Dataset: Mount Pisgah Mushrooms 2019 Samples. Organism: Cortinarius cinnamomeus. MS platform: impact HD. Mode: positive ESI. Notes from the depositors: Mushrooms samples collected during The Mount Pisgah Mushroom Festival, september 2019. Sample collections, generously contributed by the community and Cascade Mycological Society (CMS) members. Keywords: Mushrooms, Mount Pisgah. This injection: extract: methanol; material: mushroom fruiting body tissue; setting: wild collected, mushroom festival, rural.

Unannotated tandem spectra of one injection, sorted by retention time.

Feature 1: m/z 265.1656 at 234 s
          mz            I
     79.0241           22
     93.0411           37
     95.0211           24
    105.0419           22
    107.0223           43
    127.0076          100
    133.0768           23
    136.0383           18
    145.0780           30
    186.0880           22

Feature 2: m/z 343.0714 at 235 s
          mz            I
    282.0394           16
    297.0643            7
    309.0279            7
    310.0354            3
    325.0602          100
    326.0637           15
    327.0415            4

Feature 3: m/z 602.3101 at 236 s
          mz            I
    170.0792           12
    179.0284            9
    272.1062           22
    277.2032           18
    282.0386           12
    352.2207           14
    370.2318            7
    455.2527          100
    456.2559           28
    527.2766            8

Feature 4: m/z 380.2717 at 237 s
          mz            I
     83.0554            9
    180.1552           53
    182.1341           10
    206.1730           16
    208.1516          100
    209.1551           12
    224.1842           26
    362.2596           30
    363.2632           11
    380.2713           90

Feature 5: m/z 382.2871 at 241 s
          mz            I
    208.1517           11
    226.1643            3
    236.1475            4
    254.1608          100
    255.1640           14
    346.0609            4
    364.0727           16
    380.2725            4
    382.2875           31

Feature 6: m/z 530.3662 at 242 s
          mz            I
    144.0791            4
    236.1336          100
    237.1363           11
    390.2418           17
    430.2759            9
    494.3464           16
    512.3557           31
    513.3583           10
    528.3493            8
    530.3644           16

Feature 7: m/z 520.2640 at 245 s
          mz            I
     88.0097            8
     95.0570            9
     98.9560           11
    135.0928            9
    173.0004           17
    243.1954           13
    261.2076           27
    335.2486          100
    336.2512           28
    348.2427           11

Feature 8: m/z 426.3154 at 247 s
          mz            I
    139.1119            6
    152.1209            6
    198.1298            3
    208.1881           26
    209.1914            4
    254.1971          100
    255.2004           20

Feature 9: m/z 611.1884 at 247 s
          mz            I
    282.0422           16
    283.0476           47
    296.0561           36
    301.0560           13
    309.1931           39
    310.1940           10
    349.1897           10
    580.1301           16
    609.3218           11
    611.1887          100

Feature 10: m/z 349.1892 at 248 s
          mz            I
    109.0750            4
    173.1130            3
    249.0949           79
    250.0979            7
    283.0479           14
    284.0508            5
    304.2168            3
    331.1785            3
    333.1935            4
    349.1889          100

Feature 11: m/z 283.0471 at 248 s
          mz            I
    169.0438            3
    184.0324            6
    199.0571           26
    200.0600            3
    225.0376            4
    227.0536           19
    240.0266           15
    255.0507            6
    268.0232           12
    283.0473          100

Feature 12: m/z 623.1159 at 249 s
          mz            I
    225.1105            9
    283.0472           16
    284.0497            7
    323.0421          100
    324.0446           18
    393.9619           10
    455.9827            9
    477.9858           16
    540.0035           44
    558.0135           16

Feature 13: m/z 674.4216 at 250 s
          mz            I
    185.0788          100
    186.0842           19
    230.0797           28
    349.1892           25
    351.2050           78
    363.2046           10
    367.2365           20
    630.4299           26
    631.4329           14
    674.4218           23

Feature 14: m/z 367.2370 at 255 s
          mz            I
    107.0579            5
    150.0535            4
    197.0607            4
    265.0602            4
    277.0888            4
    347.0047            4
    365.0957            9
    365.1619            4
    365.2208          100
    367.2370           86

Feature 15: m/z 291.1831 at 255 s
          mz            I
     88.0461           19
     95.0203            9
    105.0431            6
    107.0222            9
    118.0606            9
    163.0911            5
    242.2327          100
    243.2360           22
    245.1745            7
    272.2457            5

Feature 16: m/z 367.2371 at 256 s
          mz            I
    124.0520           10
    222.1336            9
    235.0783           13
    240.1449           11
    322.2253           11
    347.1434            9
    365.0975           10
    365.1538           13
    365.2214          100
    367.2357           63

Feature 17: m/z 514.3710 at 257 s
          mz            I
    144.0785            3
    236.1337          100
    237.1372           12
    478.3483           10
    479.3517            4
    496.3597           52
    497.3637           17

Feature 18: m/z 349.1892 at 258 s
          mz            I
    251.0434           13
    252.0485           15
    261.0513           15
    266.0446           14
    270.0598          100
    271.0585           14
    275.0524           17
    277.0480           20
    284.0568           67
    293.0613           14

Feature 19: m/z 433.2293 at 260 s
          mz            I
     95.0566            8
     98.9563            7
    135.0926            8
    136.0379          100
    137.0403            9
    145.0773            5
    243.1963            5
    261.2072           13
    335.2483           10
    414.2807            6

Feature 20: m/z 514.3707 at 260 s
          mz            I
    144.0786            4
    236.1339          100
    237.1371           11
    478.3487            8
    494.3438            5
    496.3598           45
    497.3631           15
    512.3550           36

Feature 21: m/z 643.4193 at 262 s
          mz            I
    333.1943          100
    334.1975           23
    335.2090           25
    336.2127            4

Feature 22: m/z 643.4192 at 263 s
          mz            I
    333.1939          100
    334.1973           22
    335.2093           47
    336.2128            7

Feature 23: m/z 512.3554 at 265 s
          mz            I
    144.0788            4
    236.1339          100
    237.1372           11
    494.3443            9
    495.3464            3
    496.3600           12
    497.3650            3
    512.3549           67

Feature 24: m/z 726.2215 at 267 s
          mz            I
    277.2031           21
    335.2106           22
    411.2300           15
    413.1965           24
    415.2116           12
    417.2273           13
    574.1826          100
    575.1876           83
    576.1905           32
    724.4964           38

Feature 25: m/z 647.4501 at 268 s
          mz            I
    333.1937           11
    335.2099          100
    336.2131           21
    337.2190            3

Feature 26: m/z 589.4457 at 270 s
          mz            I
    259.0827           20
    284.0926           18
    288.0872          100
    289.0903           21
    302.1034           79
    547.1956           46
    548.1986           18
    569.1423           28
    571.1949           75
    572.1982           32

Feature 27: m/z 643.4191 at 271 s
          mz            I
    277.2032            4
    331.1779            7
    333.1937          100
    334.1972           18
    335.2092           67
    336.2126            8

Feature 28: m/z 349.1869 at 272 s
          mz            I
    233.0998            5
    261.0956          100
    262.1003           12
    333.1613            6
    349.1888           70

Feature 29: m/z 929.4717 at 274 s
          mz            I
    437.1880          100
    438.1915           27
    439.1947            5
    515.2587           32
    516.2620           10

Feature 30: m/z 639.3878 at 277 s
          mz            I
    277.2031            9
    291.1835            6
    295.2148            3
    331.1780          100
    332.1815           14
    335.2094           23

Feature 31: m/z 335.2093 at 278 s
          mz            I
     81.0395            1
     95.0570            2
    107.0584            1
    120.0545            3
    133.0760            1
    134.0731            2
    176.1231           23
    177.1268            2
    333.1913            1
    335.2091          100

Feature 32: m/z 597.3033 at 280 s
          mz            I
     95.0574            4
     98.9560            5
    109.0747            3
    154.9884           16
    173.0007            4
    261.0230            5
    263.2231            8
    335.0641            4
    337.2636          100
    338.2674           26

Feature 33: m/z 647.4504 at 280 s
          mz            I
    331.1778           96
    332.1814           86
    333.1874           20
    335.2097          100
    336.2130           28
    337.2211            8

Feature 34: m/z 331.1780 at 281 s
          mz            I
    109.0746            6
    284.0545            9
    285.0633           21
    296.0565           17
    311.0429            7
    313.0599           31
    314.0668           67
    315.0709            9
    329.0913           47
    331.1779          100

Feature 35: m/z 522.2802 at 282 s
          mz            I
     95.0571            5
     98.9558            5
    109.0742            5
    154.9881           11
    172.9998            8
    263.2228           10
    337.2642          100
    338.2675           26
    339.2704            4
    350.2600           10

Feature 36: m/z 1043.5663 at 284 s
          mz            I
    106.0229           12
    154.9884            9
    263.2233           18
    337.2643          100
    338.2677           23
    350.2604            9
    417.2341           14
    504.2694           24
    522.2797           60
    523.2834           16

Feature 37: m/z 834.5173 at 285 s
          mz            I
    106.0229            9
    154.9885           10
    173.0007            7
    263.2236           16
    337.2644          100
    338.2678           23
    350.2603           10
    417.2335            8
    504.2689           10
    522.2799           19

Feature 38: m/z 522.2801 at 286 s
          mz            I
     88.0101           12
     95.0570            8
     98.9561           14
    106.0228            7
    154.9884           14
    173.0006           17
    263.2233           11
    337.2641          100
    338.2674           26
    350.2602           13

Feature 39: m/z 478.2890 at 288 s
          mz            I
     81.0382            5
     95.0575            9
    104.0794            6
    109.0736            7
    121.0768            6
    123.0918            5
    184.0542           19
    306.2684            8
    337.2638          100
    338.2679           29

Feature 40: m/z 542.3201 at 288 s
          mz            I
     86.0669            9
    146.9591          100
    208.1521            8
    337.2643           70
    338.2675           20
    367.2507           29
    368.2546            9
    483.2444           59
    484.2475           17
    542.3188           23

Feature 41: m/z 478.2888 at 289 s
          mz            I
     95.0573            4
    109.0742            3
    154.9887            4
    263.2237            4
    306.2682           17
    307.2720            4
    337.2641          100
    338.2678           25
    339.2699            3

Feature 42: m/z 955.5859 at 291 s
          mz            I
    337.2646          100
    338.2681           20
    460.2785           23
    461.2802            7
    478.2895           93
    479.2925           24
    520.3371           21
    521.3395            7
    542.3192           15
    647.3921            7

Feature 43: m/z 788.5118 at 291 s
          mz            I
    104.0796           47
    184.0540           52
    337.2644           42
    478.2869           18
    483.2451           51
    484.2498           13
    520.3375          100
    521.3392           21
    542.3194           66
    543.3221           13

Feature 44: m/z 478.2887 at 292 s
          mz            I
     95.0566            9
    109.0745            9
    135.0927            7
    161.1102           11
    306.2658           14
    308.2832           10
    337.2640          100
    338.2654           18
    349.1604            8
    367.1672            7

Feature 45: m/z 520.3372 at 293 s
          mz            I
     86.0670            6
    104.0798           26
    124.9748            7
    184.0538          100
    185.0568            7
    337.2633            3
    502.3264            4
    520.3367           11

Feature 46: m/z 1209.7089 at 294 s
          mz            I
    263.2234           12
    353.2388           12
    371.2503           46
    372.2537           12
    389.2616           73
    390.2649           20
    407.2727          100
    408.2763           26
    425.2837           51
    426.2873           13

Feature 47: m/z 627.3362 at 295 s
          mz            I
    319.2128           13
    331.1778            9
    333.1933           96
    334.1975           17
    335.2083           27
    353.1906            9
    465.2779           14
    529.3857           14
    624.0322           10
    627.3357          100

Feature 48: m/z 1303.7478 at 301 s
          mz            I
    154.9882           40
    173.0003           12
    245.2115           20
    263.2231           71
    264.2270           14
    337.2640          100
    338.2678           22
    417.2337           69
    418.2371           17
    435.2446            6

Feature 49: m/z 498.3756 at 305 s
          mz            I
    144.0789            5
    236.1337           94
    237.1371           11
    367.1797           10
    397.1917            9
    480.3644           19
    481.3677            6
    498.3755          100

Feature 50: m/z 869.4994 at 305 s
          mz            I
    154.9883           46
    173.0004           13
    245.2111           20
    263.2231           58
    264.2252           11
    337.2642          100
    338.2674           27
    393.2540           14
    417.2335           12
    520.3582            9

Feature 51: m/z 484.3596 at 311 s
          mz            I
     84.0514           30
    102.0275           16
    130.0624           49
    176.1085           35
    222.1174          100
    236.1328           16
    325.2040           78
    326.2064           18
    438.3494           15
    484.3580           68

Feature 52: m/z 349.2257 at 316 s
          mz            I
     79.0245            5
    121.0725            5
    133.0787            7
    135.0894            6
    157.0799            6
    253.1823           14
    347.1409            8
    347.2092            5
    347.2424            5
    349.2256          100

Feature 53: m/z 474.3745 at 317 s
          mz            I
    144.0782            5
    236.1336          100
    237.1366           13
    456.3644           19
    457.3685            5
    471.3043            4
    474.3747           71

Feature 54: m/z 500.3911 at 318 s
          mz            I
    144.0791            4
    236.1337          100
    237.1372           12
    482.3800           10
    483.3837            3
    498.3744            6
    500.3907           41

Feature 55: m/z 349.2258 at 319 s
          mz            I
    109.0731           44
    121.0755           22
    145.0793           31
    161.1117           25
    171.0967           28
    173.1093           28
    319.2144           24
    329.0393           24
    347.2094           36
    349.2254          100

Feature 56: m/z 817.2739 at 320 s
          mz            I
     91.0255            6
    291.0533           14
    309.0649          100
    310.0681           19
    321.0658            4
    399.1161           11
    400.1197            3
    703.1960            4

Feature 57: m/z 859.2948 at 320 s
          mz            I
     91.0254            4
    291.0529           13
    309.0648          100
    310.0680           20
    321.0657            5
    399.1159           19
    400.1192            5
    427.1117            3
    563.1681            5

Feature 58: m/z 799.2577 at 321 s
          mz            I
     91.0259            5
    215.0163            4
    291.0533           16
    309.0649          100
    310.0690           19
    321.0661            4
    351.2420           10
    352.2454            3
    399.1146            6
    683.4886            4

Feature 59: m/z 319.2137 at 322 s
          mz            I
     93.0411            6
     95.0569            9
    119.0599            7
    131.0607           10
    133.0785            7
    135.0919            8
    145.0791            6
    159.0965            5
    317.2009            8
    319.2145          100

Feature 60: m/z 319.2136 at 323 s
          mz            I
     81.0396            4
     91.0244            4
     95.0563            6
    109.0732            5
    123.0930            3
    135.0931            3
    159.0967            4
    173.1109            4
    317.2012            5
    319.2129          100

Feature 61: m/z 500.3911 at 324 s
          mz            I
    144.0786            5
    236.1337          100
    237.1370           12
    482.3801           16
    483.3840            5
    498.3744            7
    500.3912           77

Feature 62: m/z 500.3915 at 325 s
          mz            I
    144.0780            4
    236.1334          100
    237.1350           13
    480.3625           10
    481.3667            3
    482.3800            9
    498.3750           42
    500.3895           35

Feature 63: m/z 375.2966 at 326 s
          mz            I
    157.0797           34
    195.0984           38
    209.1150           43
    223.1310           34
    234.1243           23
    235.1320           69
    249.1497           82
    250.1562           76
    251.1640           48
    375.2962          100

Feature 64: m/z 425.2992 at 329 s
          mz            I
    133.0769           60
    145.0778           73
    157.0794           74
    173.0756          100
    195.0981           60
    235.1337           68
    237.1487           73
    255.1591           82
    265.1448           89
    283.1570           60

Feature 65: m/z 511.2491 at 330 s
          mz            I
    297.1191           39
    311.1356           13
    397.1768           72
    398.1798           16
    411.1936           47
    412.1954            9
    467.3091           95
    468.3127           44
    469.3218           16
    511.2487          100

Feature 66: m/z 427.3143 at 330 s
          mz            I
    131.0609           71
    145.0785          100
    147.0941           68
    159.0951           84
    173.0759           95
    185.1149           65
    197.1131           87
    209.1146           65
    391.2901           77
    409.3048           72

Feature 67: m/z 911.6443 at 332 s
          mz            I
    283.0064           21
    465.2986           13
    467.3096          100
    468.3164           37
    595.4714            9
    877.4912            8
    908.5141           12
    908.5797           18
    909.4894           11
    909.5825           29

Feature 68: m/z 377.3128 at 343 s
          mz            I
    157.0793          100
    159.0954           40
    209.1140           21
    223.1322           19
    235.1319           25
    249.1489           33
    250.1567           41
    251.1646           37
    375.2963           61
    377.3121           52

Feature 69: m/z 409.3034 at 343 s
          mz            I
    157.0794           40
    195.0979           37
    209.1142           35
    223.1313           35
    235.1322           34
    249.1494           57
    250.1563           44
    251.1638           42
    375.2969          100
    391.2892           39

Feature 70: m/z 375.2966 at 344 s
          mz            I
    157.0789           37
    195.0984           32
    208.1060           21
    209.1150           41
    223.1311           38
    235.1328           51
    249.1496           78
    250.1555           81
    251.1629           42
    375.2962          100

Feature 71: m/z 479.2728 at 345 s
          mz            I
    229.0693            6
    251.0316            5
    308.1018            5
    325.2050           20
    326.2104            5
    353.1996           17
    364.1671            6
    371.2109           59
    372.2146           15
    479.2714          100

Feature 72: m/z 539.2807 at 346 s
          mz            I
    197.0604            3
    311.1356           44
    312.1389            9
    425.2083          100
    426.2121           25
    427.2126            4
    497.2769            6
    539.2798           82

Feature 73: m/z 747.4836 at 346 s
          mz            I
    263.2228           11
    277.2034           25
    337.2631           15
    491.3689           76
    492.3727           30
    531.4017          100
    532.4046           39
    613.4824           50
    614.4855           24
    631.4935           23

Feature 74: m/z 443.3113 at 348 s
          mz            I
    107.0581           93
    121.0748           69
    133.0761           69
    135.0921           79
    145.0776          100
    147.0568           67
    185.1138           80
    237.1461           80
    255.1575           83
    381.3010           79

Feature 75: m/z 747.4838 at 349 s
          mz            I
    263.2239           16
    277.2032           24
    337.2630           16
    491.3694          100
    492.3735           35
    531.4033           37
    532.4046           14
    613.4828           35
    614.4822           15
    631.4932           15

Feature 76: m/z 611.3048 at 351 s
          mz            I
    317.1965           12
    397.1754           26
    398.1767            7
    411.1896            9
    497.2325           44
    498.2363           14
    511.2481           37
    512.2510            9
    609.3984            7
    611.3022          100

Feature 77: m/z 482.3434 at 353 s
          mz            I
     97.9954            4
    116.0087            4
    124.0503            6
    142.0633           12
    184.0776           16
    202.0894          100
    203.0925           10
    220.1014           12

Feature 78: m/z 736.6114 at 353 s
          mz            I
    236.1339           13
    456.3660            7
    474.3747           43
    475.3777           15
    496.3596            5
    498.3761           12
    499.3787            5
    599.5004           11
    734.5945           37
    736.6122          100

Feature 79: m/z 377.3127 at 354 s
          mz            I
    157.0793          100
    158.0827           14
    159.0950           50
    197.1145           12
    235.1323           19
    249.1492           20
    250.1556           23
    251.1633           17
    375.2969           27
    377.3121           54

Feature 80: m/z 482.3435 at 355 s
          mz            I
    184.0782            6
    202.0886           23
    220.1018            4
    355.2155          100
    356.2175           26
    357.2285            3
    373.2250           11
    461.1947            3
    479.3210            4
    479.3459            4

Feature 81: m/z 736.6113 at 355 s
          mz            I
    236.1339           15
    456.3638            7
    474.3748           53
    475.3801           16
    480.3633            4
    496.3577            4
    498.3757           14
    599.5051           12
    734.5962           40
    736.6105          100

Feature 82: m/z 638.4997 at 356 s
          mz            I
     90.0260           34
    215.1620           12
    233.1738           17
    251.1868           30
    280.2148           13
    304.2158           17
    322.2272          100
    323.2302           21
    340.2388           65
    341.2426           14

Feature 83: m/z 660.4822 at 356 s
          mz            I
    125.9980            1
    335.2089            1
    362.2205            4
    363.2134            1
    380.2335           27
    381.2376            5
    382.2364            1
    657.4615            2
    658.4633            3
    660.4817          100

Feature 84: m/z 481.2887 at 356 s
          mz            I
    355.2158           45
    356.2192           11
    357.2244            1
    373.2279            2
    481.2885          100

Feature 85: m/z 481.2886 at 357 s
          mz            I
    355.2156           44
    356.2207           11
    373.2261            2
    479.3065            3
    481.2884          100

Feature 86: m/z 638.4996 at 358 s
          mz            I
     90.0260           39
    233.1756           21
    251.1864           29
    280.2155           19
    304.2151           19
    322.2281          100
    323.2310           21
    340.2379           60
    341.2413           19
    635.4261           13

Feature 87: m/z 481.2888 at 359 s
          mz            I
    124.9105            2
    202.0875            3
    337.2663            3
    355.2155           41
    356.2190            8
    373.2245            2
    461.2064            2
    479.2758            5
    479.3126           10
    481.2884          100

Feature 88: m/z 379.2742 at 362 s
          mz            I
    157.0802          100
    159.0948           30
    183.0964           14
    197.1136           28
    209.1145           15
    211.1318           22
    223.1311           16
    225.1476           16
    377.3100           37
    379.2722           17

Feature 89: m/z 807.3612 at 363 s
          mz            I
    135.0176           36
    247.0799           96
    248.0835           11
    359.1383          100
    360.1406           21
    471.1948           44
    472.1987           14
    583.2512           21
    695.3058           13
    807.3604           49

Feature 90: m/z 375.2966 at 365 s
          mz            I
    157.0793           23
    197.1160           25
    209.1151           19
    211.1299           18
    223.1320           19
    235.1311           38
    249.1485           84
    250.1566           79
    251.1622           30
    375.2973          100

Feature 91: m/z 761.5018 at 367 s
          mz            I
    491.3690           85
    492.3732           30
    498.3778           33
    545.4169          100
    546.4196           46
    575.5005           47
    613.4829           57
    671.5234           50
    758.5954           82
    759.5977           41

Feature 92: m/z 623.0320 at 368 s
          mz            I
    331.9440            8
    393.9620           15
    413.9705           13
    415.9666            9
    455.9812           15
    475.9904           17
    477.9858           29
    540.0042           73
    558.0144           25
    623.0311          100

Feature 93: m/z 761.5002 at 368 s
          mz            I
    491.3702          100
    492.3727           36
    545.4178           51
    546.4222           21
    575.5024           15
    613.4831           35
    614.4841           14
    671.5226           21
    758.5928           30
    759.5988           15

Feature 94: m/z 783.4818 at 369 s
          mz            I
    184.0538           92
    185.0559            8
    513.3524            9
    599.5024           18
    635.4667            9
    667.4958            7
    685.5033          100
    686.5059           49
    687.5098           10
    783.4814           43

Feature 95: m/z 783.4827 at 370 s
          mz            I
    184.0543           93
    567.4001            9
    599.5047           21
    600.5035            7
    635.4659           10
    667.4854            7
    685.5025          100
    686.5061           42
    687.5104           10
    783.4827           45

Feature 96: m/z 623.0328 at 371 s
          mz            I
    331.9432           10
    393.9637           18
    413.9698            8
    415.9654           11
    455.9830           13
    475.9914           20
    477.9864           32
    540.0040           83
    558.0148           31
    623.0322          100

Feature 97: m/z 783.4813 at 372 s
          mz            I
    184.0543          100
    513.3530           14
    599.5045           23
    600.5092            9
    611.3323            9
    635.4670           11
    685.5029           73
    686.5055           33
    733.4424            8
    783.4818           42

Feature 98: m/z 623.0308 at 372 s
          mz            I
    331.9424           12
    393.9638           19
    413.9716           12
    415.9681           14
    455.9840           18
    475.9902           23
    477.9829           34
    540.0029           85
    558.0154           27
    623.0318          100

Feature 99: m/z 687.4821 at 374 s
          mz            I
    317.1971            4
    333.1933            3
    335.2098           11
    336.2122            3
    373.2230            2
    391.2376            7
    392.2453            2
    684.4818            5
    685.4661           59
    687.4805          100

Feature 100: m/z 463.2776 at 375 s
          mz            I
    131.0223            1
    355.2156           34
    356.2187            9
    357.2230            1
    373.2290            1
    463.2769          100

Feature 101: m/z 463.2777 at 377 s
          mz            I
    355.2160           36
    356.2195            9
    357.2209            1
    373.2271            1
    463.2773          100

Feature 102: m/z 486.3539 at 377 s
          mz            I
    121.0770            8
    149.1092           47
    163.1254            8
    191.0869           29
    219.1940           25
    227.1257            9
    245.1410           14
    315.2219          100
    316.2225           27
    447.2822            9

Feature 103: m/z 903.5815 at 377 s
          mz            I
    147.0947            7
    159.0959            6
    184.0497            7
    463.2779          100
    464.2834           24
    619.1517            8
    900.5948            9
    900.6436           11
    901.6067           22
    901.7295           11

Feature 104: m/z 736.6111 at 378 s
          mz            I
    236.1338           12
    451.3146            3
    456.3637            5
    474.3748           38
    475.3784           11
    480.3650            4
    498.3757           14
    499.3799            5
    734.5950           19
    736.6108          100

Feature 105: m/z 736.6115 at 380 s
          mz            I
    144.0796            3
    236.1335           17
    456.3644            7
    474.3750           46
    475.3784           13
    480.3647            4
    498.3759           14
    499.3781            5
    734.5950           16
    736.6108          100

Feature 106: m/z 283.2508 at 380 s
          mz            I
     69.0387           62
     91.0251           38
     95.0560           85
     97.0369           66
     97.0724           51
    105.0430           40
    107.0588          100
    121.0747           88
    123.0914           49
    281.2682           37

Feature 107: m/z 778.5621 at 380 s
          mz            I
    184.0538          100
    207.9810            9
    597.4878           14
    691.4919           59
    692.4944           25
    693.5058           31
    694.5061           11
    695.5258            9
    776.6033            8
    778.5604           34

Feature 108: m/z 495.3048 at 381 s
          mz            I
    154.9883            1
    236.1346           13
    337.2621            3
    355.2156           24
    356.2179            6
    408.4136            3
    480.3617            2
    493.3252            2
    493.3816            2
    495.3049          100

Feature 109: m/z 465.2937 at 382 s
          mz            I
    131.0224            1
    357.2316           30
    358.2351            9
    359.2370            1
    463.2803            2
    463.3184            1
    465.2927          100

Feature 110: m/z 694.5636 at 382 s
          mz            I
    158.0587           33
    194.0838           48
    263.2224           21
    340.2744           36
    364.2770           61
    432.3258           50
    456.3255           32
    599.5025          100
    600.5067           32
    694.5628           41

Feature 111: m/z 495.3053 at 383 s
          mz            I
    236.1349            9
    337.2609            1
    355.2157           31
    356.2208            8
    357.2202            1
    373.2280            1
    408.4122            1
    463.2793            1
    493.3478            1
    495.3050          100

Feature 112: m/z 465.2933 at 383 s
          mz            I
    105.0417            1
    123.0935            1
    157.0782            1
    167.0775            2
    352.3099            4
    355.2199            3
    357.2315           37
    358.2362            8
    463.2835            6
    465.2929          100

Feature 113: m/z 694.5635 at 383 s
          mz            I
    158.0587           42
    194.0846           53
    337.2625           26
    340.2758           44
    364.2770           68
    432.3265           55
    456.3257           25
    599.5016          100
    600.5067           27
    694.5590           37

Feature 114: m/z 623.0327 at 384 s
          mz            I
    393.9635           18
    413.9708           13
    415.9634           12
    455.9814           21
    475.9898           16
    477.9864           36
    540.0026           93
    541.0037           11
    558.0164           27
    623.0310          100

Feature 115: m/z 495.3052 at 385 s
          mz            I
    163.0517            2
    236.1334           13
    337.2642            3
    355.2155           61
    356.2183           15
    373.2263            3
    408.4097            4
    495.3039          100

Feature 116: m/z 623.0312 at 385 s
          mz            I
    393.9624           12
    413.9706           12
    415.9648           12
    455.9777           11
    475.9894           20
    477.9849           32
    540.0029           82
    541.0093           12
    558.0161           18
    623.0320          100

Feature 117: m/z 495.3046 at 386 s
          mz            I
     98.9562            4
    236.1339           47
    237.1361            4
    337.2644           13
    355.2161           64
    356.2194           13
    357.2329           12
    408.4131           14
    480.3612            4
    495.3045          100

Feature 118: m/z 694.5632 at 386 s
          mz            I
    158.0598           55
    194.0837           76
    337.2634           33
    340.2757           62
    364.2771           91
    432.3259           80
    456.3257           43
    599.5020          100
    600.5070           36
    694.5618           59
